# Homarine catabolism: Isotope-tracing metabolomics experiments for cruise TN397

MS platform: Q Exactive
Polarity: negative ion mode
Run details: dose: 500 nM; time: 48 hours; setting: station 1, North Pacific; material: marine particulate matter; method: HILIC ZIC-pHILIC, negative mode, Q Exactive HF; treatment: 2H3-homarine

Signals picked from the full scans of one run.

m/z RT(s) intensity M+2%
188.0572 1226 9.2e4 -
158.0351 1226 6.2e4 -
135.0190 1226 5.8e4 -
176.0571 1226 5.0e4 -
141.0659 1226 4.5e4 -
203.0571 1226 4.2e4 -
222.9296 1226 3.9e4 -
122.0237 1226 3.5e4 -
115.0057 1227 6.3e4 -
108.0443 1227 4.2e4 -
148.0619 1227 4.1e4 -
207.0884 1227 3.7e4 -
61.9981 1228 1.0e5 -
68.0242 1228 4.4e4 -
61.0174 1230 4.4e5 -
116.0243 1230 1.9e5 -
228.0887 1230 7.9e4 -
119.0353 1230 5.6e4 -
149.0540 1230 5.2e4 -
137.0539 1230 5.2e4 -
213.0880 1230 4.9e4 -
144.0194 1230 4.0e4 -
196.0624 1230 3.6e4 -
232.0839 1230 3.4e4 -
121.0590 1232 4.1e4 -
164.0569 1232 4.0e4 -
61.0088 1233 9.5e4 -
117.0198 1233 9.1e4 -
164.9387 1233 5.4e4 -
200.0573 1233 4.9e4 -
200.0936 1233 4.8e4 -
205.1594 1233 4.0e4 -
158.0715 1234 4.9e4 -
176.0822 1234 4.8e4 -
99.0553 1234 4.0e4 -
126.0186 1234 3.7e4 -
82.9598 1235 5.6e4 -
96.0443 1235 4.8e4 -
91.0389 1236 5.7e4 -
162.0777 1237 7.2e4 -
183.0670 1237 6.5e4 -
225.0891 1237 5.6e4 -
153.0297 1237 3.9e4 -
91.0209 1238 2.1e5 -
91.0306 1238 4.7e4 -
61.0087 1239 1.1e5 -
127.0139 1239 3.7e4 -
85.0031 1240 5.0e4 -
188.9538 1240 3.9e4 -
61.0175 1242 3.5e5 -
61.0054 1242 6.9e4 -
99.0076 1242 5.5e4 -
162.0301 1242 4.5e4 -
196.0623 1242 5.0e4 -
200.0573 1242 5.0e4 -
213.0881 1242 4.4e4 -
122.0237 1242 4.3e4 -
89.9797 1243 4.7e4 -
228.0697 1244 5.0e4 -
143.0704 1245 3.6e4 -
109.9409 1246 6.8e4 -
96.9589 1248 4.4e5 -
61.9981 1248 9.2e4 -
119.0240 1249 1.7e5 -
205.1593 1249 4.4e4 -
143.0354 1249 4.4e4 -
232.0839 1249 3.9e4 -
93.0192 1249 3.8e4 -
61.1154 1250 2.2e5 -
107.0368 1251 6.6e4 -
146.0544 1251 5.0e4 -
158.0715 1251 4.5e4 -
162.0301 1251 3.9e4 -
127.0139 1251 3.9e4 -
217.0726 1251 3.9e4 -
107.0240 1252 3.9e5 -
61.0020 1252 2.6e5 -
198.0781 1252 9.1e4 -
141.0296 1252 4.9e4 -
115.0754 1253 2.4e5 -
117.0198 1253 7.4e4 -
96.0444 1253 4.9e4 -
134.0350 1254 4.0e5 -
214.0810 1254 8.6e4 -
243.0998 1254 4.8e4 -
135.9817 1254 4.7e4 -
155.0354 1254 4.4e4 -
215.0094 1254 4.0e4 -
164.9387 1255 6.4e4 -
112.0029 1255 4.5e4 -
237.1242 1255 3.6e4 -
99.0552 1255 5.1e4 -
125.0346 1257 2.1e5 -
156.0559 1257 7.2e4 -
222.9296 1257 5.2e4 -
225.0891 1257 4.9e4 -
89.9797 1257 4.8e4 -
61.0088 1259 1.1e5 -
180.0772 1259 5.8e4 -
204.0885 1259 5.5e4 -
118.0036 1259 3.9e4 -
226.8795 1259 3.8e4 -
61.0359 1260 1.1e5 -
177.0411 1260 5.5e4 -
167.0568 1260 4.2e4 -
84.0443 1260 4.0e4 -
203.0569 1260 3.5e4 -
61.0272 1261 9.8e4 -
169.0513 1261 4.5e4 -
149.0541 1261 4.2e4 -
114.0186 1262 1.6e5 -
213.0734 1262 7.4e4 -
96.0443 1262 4.4e4 -
141.0660 1263 4.3e4 -
283.2643 1264 4.3e4 -
164.0651 1265 5.0e4 -
207.0884 1265 4.1e4 -
121.0590 1265 3.6e4 -
200.0937 1266 5.9e4 -
99.0439 1267 3.5e4 -
61.0360 1268 1.1e5 -
115.0502 1269 5.4e4 -
89.9797 1269 4.8e4 -
88.0393 1269 3.9e4 -
168.0408 1269 3.6e4 -
138.0663 1270 2.0e5 -
119.0353 1270 6.6e4 -
210.0782 1270 6.2e4 -
93.0446 1270 5.8e4 -
102.0549 1270 4.8e4 -
149.0541 1270 4.6e4 -
151.0697 1270 3.9e4 -
98.0348 1271 1.2e5 -
205.1594 1271 5.4e4 -
109.0032 1271 3.7e4 -
99.0552 1272 4.4e4 -
263.9120 1272 3.6e4 -
115.0026 1274 4.1e4 -
107.0368 1275 6.8e4 -
169.0512 1275 4.9e4 -
199.0619 1275 3.8e4 -
136.0143 1275 3.6e4 -
203.0932 1276 6.4e4 -
61.0270 1278 8.4e4 -
214.0783 1278 4.6e4 -
112.0392 1279 1.1e5 -
143.0704 1279 4.1e4 -
76.9868 1280 3.8e5 -
93.0192 1280 5.1e4 -
127.0139 1280 4.6e4 -
139.0140 1280 3.5e4 -
124.0099 1280 3.5e4 -
115.0057 1280 5.6e4 -
213.0735 1281 9.0e4 -
93.0002 1281 4.9e4 -
158.0157 1282 3.7e4 -
182.0564 1282 3.6e4 -
107.0433 1283 3.3e5 -
155.0453 1283 5.4e4 -
123.0302 1283 5.2e4 -
99.0439 1283 3.7e4 -
110.0349 1284 4.1e5 -
137.0347 1284 2.2e5 -
61.0361 1284 8.3e4 -
158.0464 1284 7.6e4 -
149.0347 1284 6.3e4 -
94.0399 1284 6.3e4 -
168.0408 1284 5.3e4 -
123.0383 1284 5.3e4 -
92.0130 1284 4.9e4 -
228.0697 1285 5.3e4 -
165.0407 1285 4.7e4 -
143.1068 1286 1.7e5 -
99.0076 1286 6.5e4 -
232.0841 1286 3.8e4 -
113.0233 1287 3.7e4 -
76.9901 1288 4.3e5 -
207.0882 1288 3.9e4 -
119.0240 1289 2.0e5 -
117.0198 1289 9.1e4 -
93.0195 1289 5.1e4 -
92.9588 1289 5.0e4 -
96.0443 1289 4.5e4 -
126.0186 1289 4.2e4 -
176.0822 1289 4.1e4 -
89.9797 1289 4.0e4 -
176.0571 1289 4.0e4 -
122.0237 1289 3.8e4 -
119.0478 1289 3.8e4 -
117.0909 1289 3.5e4 -
134.0350 1290 4.6e5 -
171.0669 1290 2.7e5 -
144.0558 1290 1.4e5 -
108.0443 1290 4.5e4 -
227.0575 1290 4.0e4 -
133.0509 1291 3.6e5 -
173.0825 1291 1.3e5 -
143.0354 1291 5.3e4 -
149.0540 1291 5.1e4 -
61.0087 1292 1.5e5 -
135.0666 1292 7.5e4 -
68.0242 1292 6.8e4 -
137.0539 1292 5.4e4 -
124.0583 1292 4.9e4 -
225.0890 1292 4.1e4 -
91.0307 1293 4.9e4 -
167.0567 1293 4.5e4 -
283.2646 1293 4.2e4 -
158.0714 1293 3.9e4 -
199.1699 1293 3.6e4 -
96.0192 1294 5.7e4 -
164.9387 1294 4.0e4 -
155.0453 1295 5.4e4 -
151.0697 1295 3.5e4 -
138.0299 1296 1.1e5 -
118.0036 1296 4.8e4 -
130.0400 1297 4.2e5 -
107.0239 1297 4.1e5 -
146.0714 1297 1.3e5 -
107.0368 1297 6.4e4 -
196.0624 1297 5.5e4 -
141.0660 1297 5.3e4 -
168.0406 1297 5.1e4 -
185.0825 1297 4.9e4 -
208.9495 1298 5.8e4 -
124.0139 1298 4.6e4 -
169.0512 1298 4.5e4 -
61.0174 1299 4.5e5 -
143.0704 1299 5.0e4 -
83.0320 1299 3.5e4 -
139.0615 1300 4.2e4 -
113.0233 1300 4.1e4 -
263.9118 1300 4.1e4 -
80.0242 1300 3.7e4 -
171.1383 1301 6.2e4 -
82.9598 1301 5.8e4 -
176.0652 1301 4.1e4 -
112.0029 1301 3.9e4 -
162.0301 1302 5.6e4 -
153.0297 1302 5.3e4 -
96.0443 1302 4.9e4 -
222.9296 1302 4.9e4 -
156.9422 1302 4.6e4 -
136.0142 1302 4.3e4 -
183.0669 1303 7.0e4 -
112.0505 1303 3.9e4 -
155.0354 1304 5.0e4 -
210.0780 1304 4.5e4 -
158.0156 1304 3.8e4 -
125.0710 1304 3.4e4 -
115.0753 1305 2.7e5 -
200.0937 1305 5.2e4 -
99.0552 1305 4.0e4 -
148.0619 1305 3.9e4 -
123.0383 1306 4.8e4 -
102.0185 1306 3.8e4 -
115.0502 1308 5.4e4 -
121.0590 1309 4.1e4 -
123.0301 1311 4.4e4 -
210.0782 1312 4.2e4 -
148.0620 1313 4.0e4 -
91.0209 1314 2.1e5 -
283.2645 1314 4.0e4 -
61.0271 1315 9.8e4 -
136.0142 1315 3.9e4 -
127.0139 1316 4.5e4 -
158.0158 1316 4.4e4 -
93.0195 1316 4.4e4 -
226.8819 1316 3.5e4 -
82.0399 1317 4.2e5 -
167.0567 1317 4.0e4 -
68.0242 1318 3.8e4 -
61.0010 1319 4.6e5 -
213.0735 1320 8.1e4 -
85.0031 1320 5.1e4 -
93.0002 1320 4.9e4 -
143.0354 1320 4.4e4 -
121.0590 1320 3.6e4 -
82.0399 1321 4.4e5 -
159.0302 1321 7.5e4 -
117.0199 1321 6.4e4 -
185.0462 1321 5.5e4 -
227.0577 1321 4.1e4 -
155.0354 1321 3.7e4 -
174.0779 1322 5.6e4 -
217.0727 1322 4.3e4 -
241.0842 1322 4.3e4 -
114.0550 1322 3.6e4 -
214.0811 1323 8.2e4 -
225.0892 1324 6.6e4 -
91.0306 1324 5.1e4 -
161.0825 1326 8.3e4 -
172.0509 1326 4.8e4 -
199.0620 1326 4.7e4 -
92.0130 1326 4.4e4 -
92.9588 1326 4.2e4 -
113.0233 1326 4.1e4 -
182.0564 1326 3.9e4 -
61.0045 1327 7.9e4 -
93.0194 1327 5.6e4 -
82.0399 1328 4.5e5 -
84.0443 1328 4.3e4 -
164.9387 1329 5.1e4 -
128.0091 1329 3.7e4 -
80.0242 1330 4.3e4 -
125.0710 1331 6.0e4 -
185.0826 1334 6.1e4 -
228.0888 1334 5.8e4 -
205.1593 1334 5.0e4 -
143.0353 1334 4.7e4 -
148.0620 1334 4.0e4 -
178.0729 1334 3.6e4 -
134.0350 1335 4.5e5 -
107.0239 1335 4.1e5 -
119.0240 1335 1.7e5 -
61.0360 1335 1.0e5 -
216.0888 1335 8.7e4 -
117.0198 1335 6.3e4 -
162.0777 1335 5.3e4 -
177.0411 1335 4.9e4 -
155.0354 1335 4.4e4 -
207.0882 1335 4.2e4 -
185.0464 1335 4.1e4 -
196.0623 1335 4.1e4 -
167.0567 1335 3.8e4 -
121.0589 1336 4.2e4 -
176.0571 1337 4.6e4 -
141.0659 1337 4.1e4 -
227.0574 1339 4.8e4 -
158.0157 1339 3.8e4 -
114.0550 1340 4.0e4 -
135.9816 1340 3.6e4 -
61.0087 1341 1.5e5 -
199.0619 1341 4.8e4 -
176.0822 1341 3.7e4 -
91.0306 1342 5.3e4 -
124.0589 1342 4.3e4 -
99.0439 1343 3.6e4 -
180.0772 1344 5.5e4 -
66.0165 1346 4.6e4 -
164.0651 1346 4.6e4 -
123.0382 1346 4.5e4 -
124.0140 1346 4.1e4 -
124.0187 1346 3.5e4 -
147.0555 1347 5.4e4 -
200.0937 1347 5.0e4 -
69.0162 1348 4.7e4 -
118.0036 1348 4.5e4 -
61.0271 1349 1.1e5 -
109.9409 1349 5.5e4 -
228.0697 1349 4.2e4 -
207.9528 1349 4.2e4 -
283.2643 1350 3.9e4 -
211.9124 1350 3.8e4 -
96.0192 1351 5.1e4 -
113.0233 1351 3.8e4 -
124.0646 1351 3.8e4 -
96.9589 1353 3.4e5 -
156.9423 1353 4.9e4 -
167.0567 1353 4.5e4 -
203.0933 1354 5.4e4 -
141.0660 1354 3.8e4 -
164.9387 1355 4.4e4 -
112.0505 1356 4.7e4 -
91.0306 1357 4.6e4 -
203.0570 1357 4.1e4 -
61.0087 1358 1.2e5 -
210.0782 1358 6.9e4 -
96.9763 1358 5.8e4 -
227.0575 1358 4.2e4 -
122.0713 1358 3.8e4 -
61.0038 1360 8.6e4 -
158.0715 1360 4.9e4 -
229.0841 1360 4.2e4 -
143.0705 1361 4.5e4 -
61.0088 1362 1.2e5 -
68.0242 1362 4.8e4 -
157.0511 1364 2.8e5 -
147.0667 1365 2.2e5 -
156.0558 1365 7.1e4 -
141.0660 1365 4.9e4 -
192.0773 1365 4.6e4 -
123.0666 1366 4.2e4 -
108.0272 1368 5.9e4 -
136.0142 1368 5.7e4 -
168.0771 1368 5.6e4 -
190.0616 1368 5.2e4 -
93.0194 1368 4.7e4 -
115.0057 1368 4.6e4 -
137.0710 1368 4.2e4 -
230.1046 1368 4.0e4 -
162.0777 1369 5.2e4 -
164.0651 1369 4.4e4 -
144.0193 1369 3.6e4 -
146.0350 1370 1.4e5 -
124.0394 1370 5.7e4 -
143.0704 1370 4.0e4 -
189.0412 1370 3.9e4 -
249.9702 1370 3.9e4 -
61.9981 1370 1.1e5 -
